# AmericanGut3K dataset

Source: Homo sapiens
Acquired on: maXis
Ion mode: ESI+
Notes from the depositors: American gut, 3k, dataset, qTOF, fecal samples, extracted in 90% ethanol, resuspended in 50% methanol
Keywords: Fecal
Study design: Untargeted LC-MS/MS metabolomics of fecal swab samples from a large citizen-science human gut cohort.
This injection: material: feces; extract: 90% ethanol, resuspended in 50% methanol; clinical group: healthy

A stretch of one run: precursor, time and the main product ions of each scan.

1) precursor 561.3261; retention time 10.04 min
<peaks>
559.3784   100
561.3266   94
264.2660   23
546.5287   14
124.0869   13
515.3211   9
559.3114   8
559.5054   6
252.2713   6
516.3162   6
282.2773   5
153.8907   5
91.0797   5
283.2561   4
338.2286   4
87.0445   4
543.4333   4
262.2517   4
388.2338   4
171.1394   4
547.5311   4
125.0903   4
174.1346   4
175.1322   3
183.0691   3
443.2748   3
443.3890   3
502.2893   3
</peaks>

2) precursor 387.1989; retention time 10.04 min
<peaks>
387.2010   100
385.2584   28
341.1975   12
385.3062   7
131.0759   5
385.1765   5
385.2166   5
149.1344   4
128.1092   4
338.3412   3
385.3401   3
342.1880   2
322.3014   2
</peaks>

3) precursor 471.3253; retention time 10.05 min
<peaks>
471.3288   100
469.1547   12
213.1759   8
231.0891   7
283.1830   7
98.9858   6
453.2483   6
463.3347   5
468.4520   5
397.2137   4
</peaks>

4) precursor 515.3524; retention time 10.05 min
<peaks>
515.3549   100
512.4947   13
123.0776   6
446.5391   6
89.0632   6
107.9675   6
226.2438   6
113.0587   6
153.0518   6
472.9801   6
349.1864   5
134.1015   5
345.8265   5
411.2692   5
513.3944   4
255.2172   4
457.3339   4
255.9948   4
328.8152   4
471.9920   4
274.2703   4
512.3738   3
327.1863   3
381.7798   3
293.0486   3
470.1182   3
513.1393   3
</peaks>

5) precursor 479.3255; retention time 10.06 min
<peaks>
479.3241   100
98.9842   84
435.3599   29
320.1615   13
99.9863   12
133.0843   11
267.1723   11
255.2328   8
463.3734   7
311.1399   6
283.2572   6
124.9395   5
</peaks>

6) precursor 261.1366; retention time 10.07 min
<peaks>
163.0779   100
259.1195   55
133.1001   48
221.9265   39
</peaks>

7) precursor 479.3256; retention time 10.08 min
<peaks>
479.3255   100
98.9835   35
267.1686   24
435.3586   17
145.0867   12
124.9334   9
149.1334   7
238.2561   7
396.9666   7
476.3934   7
285.1817   6
311.1431   6
370.2634   5
308.9903   5
377.2616   5
477.3558   4
269.1827   4
297.1690   4
372.0266   4
</peaks>

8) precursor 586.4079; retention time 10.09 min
<peaks>
586.4072   100
584.3934   14
584.8970   13
493.3189   12
584.4698   12
199.1683   11
119.0878   9
151.1020   9
199.1978   9
269.9981   9
301.2228   9
411.3612   9
121.0895   9
125.1332   9
558.2278   9
290.1932   9
566.5498   9
357.2669   8
501.8265   8
524.4249   8
525.2767   8
584.5852   8
152.0816   8
583.9320   8
185.0789   7
541.4501   7
583.3983   7
274.9319   7
</peaks>

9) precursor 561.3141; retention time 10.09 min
<peaks>
559.3832   100
124.0857   24
559.5142   12
559.3151   8
310.3170   7
282.2835   6
233.1847   6
558.4067   5
559.0468   5
243.1699   4
558.2712   4
444.2751   4
541.2527   4
547.5192   4
522.1023   4
130.0928   4
222.2127   4
519.9951   4
348.8732   3
512.2501   3
264.2672   3
559.2135   3
515.4015   3
516.6195   3
546.5129   3
287.1357   3
165.0876   3
412.2761   3
</peaks>

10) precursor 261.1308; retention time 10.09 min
<peaks>
261.1324   100
231.0301   13
245.1560   8
217.1056   7
90.9776   6
199.2242   6
206.0828   5
</peaks>

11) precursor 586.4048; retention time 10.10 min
<peaks>
586.4062   100
237.1889   8
583.4023   7
583.8905   6
583.2804   6
438.2796   6
205.1671   6
480.5452   6
539.3653   5
327.2898   5
147.1162   4
538.0228   4
136.1270   4
419.2553   4
513.1394   4
565.8938   4
149.1344   4
83.0885   4
175.1445   4
426.4077   4
565.3713   4
153.0868   4
533.4354   3
193.1939   3
345.1332   3
540.9750   3
555.8907   3
573.4048   3
</peaks>

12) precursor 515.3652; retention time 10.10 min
<peaks>
513.3312   100
199.1541   92
417.4364   92
155.0837   87
469.3174   87
419.0296   84
295.1708   81
470.3551   81
471.4083   81
149.1266   73
113.0597   70
513.5069   70
513.2359   68
264.1473   65
458.4140   65
274.2819   62
512.4476   54
247.2086   51
496.3972   49
513.4045   49
</peaks>

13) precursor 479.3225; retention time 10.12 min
<peaks>
479.3231   100
98.9829   29
267.1703   11
435.3554   10
268.1850   7
227.1999   6
477.2705   5
223.0565   5
122.0882   5
360.0909   5
87.0402   5
155.0093   4
419.2501   4
311.1355   4
409.2812   4
99.1142   3
190.9000   3
251.0465   3
203.1239   3
357.2249   3
430.4400   3
436.3741   3
477.3123   3
477.3623   3
431.3456   2
456.1992   2
</peaks>

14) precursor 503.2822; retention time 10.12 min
<peaks>
503.2844   100
501.3467   14
101.0804   9
221.2285   6
121.0995   5
365.2079   5
235.1191   5
501.5285   5
161.0975   4
168.0848   4
452.7855   4
457.2574   4
500.3506   4
411.2836   4
88.0385   4
386.2526   4
455.3406   4
369.2078   3
399.2450   3
239.0739   3
341.1840   3
459.2881   3
</peaks>

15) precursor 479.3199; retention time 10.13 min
<peaks>
479.3241   100
98.9832   60
267.1729   10
376.8121   7
477.2845   6
124.9323   5
438.3787   5
226.2251   5
282.2857   5
435.3195   5
421.1929   5
464.3135   5
145.0816   5
163.0738   4
312.9932   4
154.0518   4
311.1402   4
364.1693   4
477.3995   4
437.3596   4
458.9760   4
460.2870   4
461.3830   4
435.2791   4
267.1473   4
430.2842   4
166.9822   3
333.1394   3
</peaks>

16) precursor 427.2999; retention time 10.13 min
<peaks>
427.3031   100
165.0838   19
205.1236   12
123.1170   12
176.1365   10
95.0835   10
163.1004   9
425.4526   8
256.2474   8
187.1408   7
191.0981   7
206.1042   6
386.9886   6
</peaks>

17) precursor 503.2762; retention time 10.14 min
<peaks>
503.2822   100
457.2771   18
458.2674   16
501.3092   12
311.2967   6
500.3581   6
219.9770   5
399.2356   5
133.0850   5
380.8288   5
458.9448   5
457.1699   4
415.2276   4
197.0779   4
315.0743   4
</peaks>

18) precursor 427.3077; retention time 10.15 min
<peaks>
427.3052   100
165.0904   24
425.2973   15
407.7391   12
135.1197   8
107.9657   8
370.2914   8
425.4956   8
352.3500   7
357.2843   7
365.8062   7
191.1043   6
221.2031   6
415.8864   6
137.0531   6
425.4117   6
323.1479   5
167.0933   5
203.1798   5
383.2593   5
194.1093   5
362.0745   5
425.3353   5
266.2829   5
424.4608   5
425.1898   5
311.2865   4
231.0904   4
</peaks>

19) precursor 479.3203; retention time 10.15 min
<peaks>
479.3273   100
98.9829   23
442.1106   11
435.3593   9
116.9946   9
274.1396   8
399.3242   8
476.9908   8
213.1052   8
228.2358   8
312.1410   8
283.2685   6
97.0962   5
267.1740   5
436.3514   5
</peaks>

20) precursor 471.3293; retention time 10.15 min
<peaks>
471.3293   100
468.4669   8
323.7307   6
469.5534   5
272.8087   4
427.2676   4
421.0271   4
468.5327   4
281.1318   3
421.2562   3
464.9992   3
445.0766   3
465.8908   3
468.3453   3
143.9628   2
469.3181   2
</peaks>

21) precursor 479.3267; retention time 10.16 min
<peaks>
479.3266   100
98.9836   37
476.2832   13
267.1790   12
311.1330   9
435.1119   8
283.2808   8
243.9304   7
95.0859   7
116.9976   6
133.0874   6
312.2965   6
291.3073   6
177.1120   6
435.3652   6
205.0029   5
475.4133   5
169.1467   5
219.2086   5
392.3268   5
465.3778   5
349.1840   5
436.3684   5
247.1712   4
451.2289   4
477.1733   4
</peaks>

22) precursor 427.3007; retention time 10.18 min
<peaks>
427.3016   100
425.2871   6
165.0864   6
261.1883   4
289.2090   4
407.4302   4
173.1028   3
175.1136   3
203.1913   3
422.3163   3
151.0694   3
163.1142   2
167.1488   2
188.1049   2
223.0919   2
163.1454   2
249.8844   2
425.4626   2
425.2182   2
</peaks>

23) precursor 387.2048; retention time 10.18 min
<peaks>
385.2886   100
341.1962   49
87.0426   26
349.3011   21
</peaks>

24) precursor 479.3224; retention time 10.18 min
<peaks>
479.3257   100
98.9844   39
267.1822   13
353.9692   12
451.1558   12
435.3446   11
311.1466   10
116.9957   9
474.2115   7
219.1699   6
283.2611   6
312.0463   5
476.2822   5
151.1066   5
477.4080   5
419.2229   4
311.2895   4
</peaks>

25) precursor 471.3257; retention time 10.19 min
<peaks>
471.3321   100
469.3629   9
457.2248   6
466.9838   6
113.0944   5
205.1928   5
349.1527   5
133.0844   5
227.2055   4
168.0736   4
404.1947   4
423.3636   4
468.3824   3
</peaks>

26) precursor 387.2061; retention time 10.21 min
<peaks>
385.2646   100
283.1573   49
341.1939   42
371.2541   31
132.0619   29
295.1833   29
228.0921   27
296.3319   25
340.3470   24
245.2278   23
137.0924   20
161.0118   19
133.0860   18
348.9881   14
</peaks>

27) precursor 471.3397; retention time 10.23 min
<peaks>
173.1006   100
345.2460   97
87.0456   93
469.3022   90
156.9807   77
187.0322   77
408.2448   77
159.1202   67
469.2422   67
468.2754   63
160.1205   60
</peaks>

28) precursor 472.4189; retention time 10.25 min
<peaks>
472.4178   100
105.9810   23
147.1162   19
385.3904   18
395.3658   17
425.2853   16
430.4165   12
117.0695   12
282.1929   11
98.9843   10
397.0916   9
169.1026   9
470.3928   9
200.1542   8
311.2792   8
111.0735   7
470.1957   7
241.1890   6
412.3537   6
425.3296   6
</peaks>

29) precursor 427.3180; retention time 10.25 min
<peaks>
165.0912   100
123.1152   82
425.2855   76
327.1193   74
175.1115   71
199.1501   61
415.4397   61
167.0701   53
385.0164   53
336.3257   47
211.1428   42
</peaks>

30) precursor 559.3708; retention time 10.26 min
<peaks>
124.0842   100
515.3130   90
87.0432   58
337.7696   35
362.3163   33
130.0794   32
183.1146   30
556.3917   28
125.0854   27
365.4267   27
251.1987   26
293.1581   26
531.7767   26
291.2100   25
185.9768   24
427.3231   24
261.1377   22
556.3550   22
231.1358   18
277.3282   18
516.3298   17
557.4312   17
557.4774   17
457.2798   15
</peaks>

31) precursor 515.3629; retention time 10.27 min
<peaks>
513.3377   100
513.4451   85
265.2459   69
283.2602   64
411.2740   63
284.2668   59
147.0807   58
327.1956   58
468.3672   56
460.9761   54
280.2682   53
145.1001   51
512.4965   44
495.3747   42
450.1888   39
465.0879   39
471.4289   37
256.2701   34
469.3147   32
135.0764   31
457.3024   31
513.2584   31
513.5194   31
</peaks>

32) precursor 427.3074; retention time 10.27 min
<peaks>
427.3054   100
220.1455   5
357.3211   5
137.0967   4
171.1367   4
425.4846   4
163.0427   4
340.2930   4
165.0887   3
293.1619   3
425.4575   2
</peaks>

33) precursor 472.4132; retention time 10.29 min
<peaks>
472.4125   100
430.4404   26
470.3965   24
469.4866   23
98.9831   22
393.3669   21
236.0284   17
454.4167   16
109.0998   15
419.2320   15
432.9896   15
394.7239   14
396.3707   13
429.3081   13
469.2918   11
470.3367   10
</peaks>

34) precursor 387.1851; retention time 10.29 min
<peaks>
385.2543   100
341.1909   28
283.1579   20
342.1919   18
185.1323   17
340.2336   15
385.1691   13
</peaks>

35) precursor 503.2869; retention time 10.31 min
<peaks>
503.2827   100
501.3372   33
501.3837   11
479.8346   9
458.2722   9
501.2883   6
87.0414   6
263.0170   5
457.2735   4
399.2416   4
456.3282   4
500.4029   4
442.3448   4
</peaks>

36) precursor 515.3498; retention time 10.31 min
<peaks>
515.3575   100
513.4318   10
366.8966   9
133.0923   8
283.2615   8
85.0843   7
469.3203   6
387.1508   6
471.1349   5
513.3457   5
95.0862   4
513.5084   4
513.3903   4
471.3192   4
512.5050   4
513.2794   4
</peaks>

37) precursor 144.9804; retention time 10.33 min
<peaks>
121.9659   100
144.9813   23
131.9616   16
131.9422   5
103.0493   4
124.1334   4
</peaks>

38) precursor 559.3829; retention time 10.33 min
<peaks>
559.3819   100
515.3170   8
203.1218   7
263.2495   6
515.4669   6
172.1281   5
87.0434   5
313.2617   5
186.1240   4
227.2106   4
299.1432   4
557.3492   4
516.3227   4
348.0520   4
516.2126   4
233.1545   3
149.1332   3
135.1157   3
235.1891   3
303.2356   3
556.3825   3
371.2419   3
469.3161   3
557.4348   3
399.2441   2
</peaks>

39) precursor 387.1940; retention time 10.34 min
<peaks>
387.1961   100
385.2507   17
341.1891   14
385.2911   11
305.0562   8
369.1043   7
181.1090   6
371.2393   5
328.1713   5
339.3435   4
342.1896   4
133.0854   4
368.3161   4
</peaks>

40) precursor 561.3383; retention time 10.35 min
<peaks>
559.3840   100
515.3278   20
559.5157   17
124.0877   11
457.2795   9
310.3108   8
559.4848   8
283.2614   5
231.0405   5
266.1151   5
162.1397   5
263.2324   5
203.1770   4
282.2644   4
558.3690   4
154.0634   4
260.1958   4
403.2214   4
166.0975   4
473.2747   4
516.6631   4
414.2561   4
431.0024   4
399.2335   4
501.1461   4
516.3207   4
559.2769   4
295.0983   3
</peaks>

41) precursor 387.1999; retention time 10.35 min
<peaks>
387.1992   100
385.2564   16
385.2952   13
341.1876   9
341.1342   7
89.0563   4
224.0548   4
385.1583   3
</peaks>

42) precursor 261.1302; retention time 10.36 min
<peaks>
261.1286   100
219.0925   11
259.1127   7
189.2183   5
</peaks>

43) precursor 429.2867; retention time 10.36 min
<peaks>
427.3021   100
246.1624   10
195.2153   9
407.0028   9
163.1167   8
113.0951   8
174.1028   8
369.1489   7
427.1964   6
217.1101   6
201.1290   6
226.9517   6
343.1726   5
364.0071   5
250.1859   5
427.0330   5
</peaks>

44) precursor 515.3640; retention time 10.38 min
<peaks>
164.8939   100
513.4089   97
288.0636   91
437.9954   91
89.0615   82
469.3084   79
469.3575   79
513.5042   71
280.8664   68
256.2656   62
277.2076   62
513.3397   62
500.1352   56
513.4593   56
355.1898   53
263.2452   47
</peaks>

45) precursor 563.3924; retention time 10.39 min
<peaks>
561.3240   100
560.3826   24
561.3915   14
310.3160   8
561.2627   7
515.3049   7
282.2782   6
478.0727   5
519.0287   4
203.1883   4
474.2780   4
263.2323   3
310.2701   3
359.2044   3
489.3040   3
561.5262   3
121.1001   3
516.3163   3
413.2740   3
561.7816   3
458.2773   3
561.6552   3
560.5090   3
561.4654   3
139.0462   2
299.3070   2
552.8544   2
495.3096   2
</peaks>

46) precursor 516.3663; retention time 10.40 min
<peaks>
516.3593   100
513.3438   25
469.3133   23
219.1972   17
420.1245   12
485.2047   12
180.1163   11
513.4824   10
266.9982   10
423.3389   9
185.8893   9
469.3521   9
470.3120   9
470.3596   9
471.2905   9
204.9891   8
457.3440   8
514.5091   8
143.9868   8
424.1117   7
136.0841   7
</peaks>

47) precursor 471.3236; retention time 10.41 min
<peaks>
471.3293   100
357.1910   10
239.1611   8
435.3625   8
283.1455   7
427.2759   6
469.5449   5
350.1722   5
97.0560   5
311.1711   4
</peaks>

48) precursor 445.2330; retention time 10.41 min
<peaks>
445.2384   100
443.2954   13
443.3258   11
341.1935   5
399.2307   5
82.0323   4
205.1230   4
205.1671   3
139.0749   3
</peaks>

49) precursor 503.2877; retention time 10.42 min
<peaks>
503.2829   100
501.3569   20
457.2786   14
264.9853   6
457.2270   5
500.3641   5
157.1270   5
395.3658   5
501.3113   5
175.1287   4
241.0033   4
485.3309   4
168.0789   4
488.2781   3
</peaks>

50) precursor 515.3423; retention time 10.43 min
<peaks>
513.3354   100
469.3079   63
512.2385   56
228.2218   44
165.0883   41
503.0910   41
505.2596   41
209.1167   40
513.3838   40
287.3055   37
513.5032   37
411.2814   36
238.0535   31
369.2270   31
496.3678   30
512.5153   30
513.4252   30
189.1064   27
278.9650   27
450.9617   27
512.8660   27
269.1465   26
333.2153   26
508.2352   26
512.1038   26
467.3654   24
</peaks>

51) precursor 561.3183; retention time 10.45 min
<peaks>
559.3810   100
561.3266   89
559.5132   39
310.3111   8
515.3127   7
97.1000   6
90.9142   5
539.8034   4
474.2695   4
558.4421   4
170.9622   4
137.1293   3
457.2717   3
324.9022   3
473.2684   3
165.0871   3
282.2769   3
434.0524   3
469.3185   3
554.9206   3
412.3771   3
512.5400   3
282.2373   2
515.9077   2
557.4380   2
</peaks>
